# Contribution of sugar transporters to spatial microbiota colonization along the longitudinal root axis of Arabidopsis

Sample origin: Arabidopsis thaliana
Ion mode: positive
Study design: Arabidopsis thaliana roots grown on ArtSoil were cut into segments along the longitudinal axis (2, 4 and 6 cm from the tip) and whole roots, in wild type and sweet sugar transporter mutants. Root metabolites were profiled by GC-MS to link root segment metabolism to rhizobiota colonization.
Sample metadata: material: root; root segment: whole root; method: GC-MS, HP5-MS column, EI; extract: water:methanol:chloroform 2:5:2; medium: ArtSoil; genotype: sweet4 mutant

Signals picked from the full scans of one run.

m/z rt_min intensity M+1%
134.0 7.13 1.3e5 -
131.0 7.13 1.3e5 -
100.0 7.13 1.2e5 12
89.0 7.13 1.2e5 9
103.0 7.13 9.9e4 12
205.1 7.13 8.7e4 19
190.1 7.13 8.3e4 20
174.0 7.13 5.7e4 -
135.0 7.13 5.3e4 12
132.0 7.13 4.5e4 -
117.0 7.13 4.3e4 -
119.0 7.13 3.8e4 15
163.0 7.13 3.3e4 -
70.0 7.13 3.0e4 -
355.1 7.15 5.5e4 37
267.0 7.15 4.5e4 26
155.0 7.16 3.6e4 17
86.1 7.27 1.5e5 8
128.1 7.41 3.0e4 14
180.1 7.46 1.4e5 16
165.0 7.46 4.4e4 16
70.1 7.50 5.9e4 -
281.0 7.52 1.7e5 29
86.1 7.52 1.3e5 9
369.1 7.52 6.6e4 39
241.0 7.56 2.3e5 17
163.0 7.56 3.4e4 16
73.1 7.67 3.9e5 10
102.1 7.67 6.1e4 -
132.1 7.68 6.0e5 13
89.0 7.68 7.3e4 10
176.1 7.68 3.8e4 18
211.0 7.69 6.5e4 14
71.1 7.73 1.1e5 -
85.1 7.73 6.7e4 9
228.1 7.92 2.5e5 13
73.1 7.92 1.9e5 9
184.0 7.92 1.2e5 11
134.0 7.92 9.1e4 11
110.0 7.92 6.7e4 4
73.1 7.99 1.7e5 10
144.1 7.99 5.7e5 13
218.1 7.99 1.3e5 23
281.0 8.16 6.9e4 28
147.1 8.20 3.5e5 17
189.1 8.20 1.6e5 19
99.0 8.20 3.0e4 -
171.1 8.20 1.4e5 18
180.1 8.27 6.0e4 16
106.1 8.27 2.9e4 -
73.1 8.28 1.0e5 -
117.1 8.28 4.6e4 16
131.1 8.28 5.5e4 15
105.0 8.32 3.1e4 -
179.0 8.32 6.4e4 -
135.0 8.32 3.3e4 17
175.1 8.42 4.5e5 14
190.2 8.42 8.4e4 16
132.1 8.44 7.5e4 18
116.0 8.44 6.3e4 -
201.1 8.46 2.9e4 18
84.1 8.52 6.5e4 -
174.1 8.57 3.5e5 19
73.1 8.57 9.2e4 -
100.1 8.57 3.7e4 14
86.0 8.57 3.2e4 13
158.1 8.62 2.3e5 14
71.1 8.64 3.8e4 -
85.1 8.64 2.9e4 -
218.1 8.65 3.4e4 -
299.1 8.65 8.4e6 -
205.1 8.65 2.3e5 23
117.0 8.66 9.0e4 -
103.0 8.66 7.8e4 -
300.1 8.66 4.3e6 -
301.1 8.66 2.5e6 17
73.1 8.66 2.1e6 9
283.1 8.66 1.0e6 25
207.0 8.66 8.6e5 22
133.0 8.66 6.6e5 17
147.1 8.66 6.0e5 17
193.0 8.66 6.0e5 20
191.0 8.66 4.8e5 21
211.0 8.66 4.6e5 15
225.0 8.66 3.9e5 18
135.0 8.66 2.4e5 12
131.0 8.66 1.8e5 -
189.0 8.66 1.5e5 -
227.0 8.66 1.3e5 15
151.0 8.66 1.2e5 11
221.1 8.66 1.1e5 24
115.0 8.66 9.6e4 -
181.0 8.66 9.1e4 13
119.0 8.66 8.8e4 -
137.0 8.66 7.3e4 12
177.0 8.66 7.2e4 -
179.0 8.66 6.8e4 -
121.0 8.66 6.1e4 12
165.0 8.66 5.8e4 20
267.0 8.66 5.2e4 27
255.0 8.66 4.4e4 20
105.0 8.66 4.2e4 16
190.0 8.66 3.6e4 -
132.1 8.66 3.5e4 -
166.9 8.66 3.2e4 13
163.0 8.66 3.1e4 -
314.1 8.66 3.4e6 27
269.0 8.66 1.3e5 22
253.0 8.66 5.5e4 23
180.0 8.83 3.6e4 18
130.0 8.86 3.3e4 -
158.1 8.87 2.1e5 15
73.1 8.87 1.1e5 11
117.1 8.87 4.0e4 15
219.1 8.87 3.2e4 -
218.1 8.87 4.9e4 -
102.1 8.89 4.6e4 15
142.1 8.91 6.6e4 14
174.1 9.02 1.9e5 19
248.1 9.02 4.2e4 28
147.1 9.03 4.8e5 16
73.1 9.03 1.2e5 10
247.1 9.04 6.5e4 -
341.0 9.09 1.1e5 34
429.1 9.09 5.7e4 43
245.1 9.37 3.5e4 20
215.1 9.51 3.7e4 17
145.1 9.51 3.6e5 10
115.1 9.51 3.6e5 9
97.1 9.51 3.2e5 9
127.1 9.51 1.9e5 -
129.1 9.51 1.4e5 15
69.1 9.51 1.1e5 -
111.1 9.51 7.8e4 11
128.1 9.51 6.9e4 -
109.1 9.51 6.8e4 -
72.1 9.51 4.5e4 -
71.1 9.51 4.0e4 -
83.1 9.51 3.3e4 -
87.1 9.51 2.9e4 9
241.1 9.55 4.5e4 22
204.1 9.60 2.3e6 19
218.1 9.60 1.4e6 20
73.1 9.60 7.1e5 9
147.1 9.60 4.1e5 16
100.1 9.60 2.4e5 -
188.1 9.60 2.2e5 -
278.1 9.60 1.6e5 27
306.1 9.60 1.1e5 27
189.1 9.60 8.6e4 -
116.0 9.60 7.3e4 -
216.1 9.60 7.3e4 -
133.0 9.60 7.1e4 -
117.0 9.60 4.9e4 -
114.1 9.60 4.7e4 -
101.0 9.60 3.9e4 -
131.0 9.60 3.8e4 -
132.0 9.60 3.6e4 -
190.1 9.60 3.4e4 -
103.0 9.60 3.0e4 12
130.0 9.60 2.9e4 -
156.1 9.64 1.4e5 15
141.1 9.72 4.9e4 14
117.1 9.82 4.8e4 13
218.1 9.90 6.3e5 -
219.1 9.90 6.1e5 25
73.1 9.90 4.5e5 10
117.1 9.90 3.1e5 12
291.1 9.90 2.6e5 -
292.1 9.90 1.6e5 -
101.1 9.90 1.4e5 -
128.1 9.90 7.1e4 -
129.1 9.90 7.1e4 -
100.1 9.90 6.7e4 -
293.1 9.90 5.9e4 -
203.1 9.90 5.3e4 -
202.1 9.90 4.8e4 -
320.1 9.90 4.6e4 29
131.0 9.90 4.5e4 -
148.1 9.90 4.3e4 -
130.1 9.90 3.8e4 -
133.0 9.90 3.7e4 -
71.1 9.91 6.9e4 -
85.1 9.91 5.1e4 -
221.1 9.99 3.1e4 22
130.0 10.22 3.7e4 -
160.1 10.22 8.6e4 13
73.1 10.22 8.4e4 12
248.1 10.29 2.8e4 26
174.1 10.29 2.8e4 21
243.1 10.46 3.8e4 22
71.1 10.72 2.9e4 -
155.1 10.78 4.7e4 14
281.0 10.89 4.8e4 29
147.1 10.92 5.6e5 17
73.1 10.92 4.7e5 9
133.0 10.92 7.0e4 -
191.1 10.92 6.5e4 22
175.0 10.92 5.7e4 18
101.0 10.92 3.9e4 14
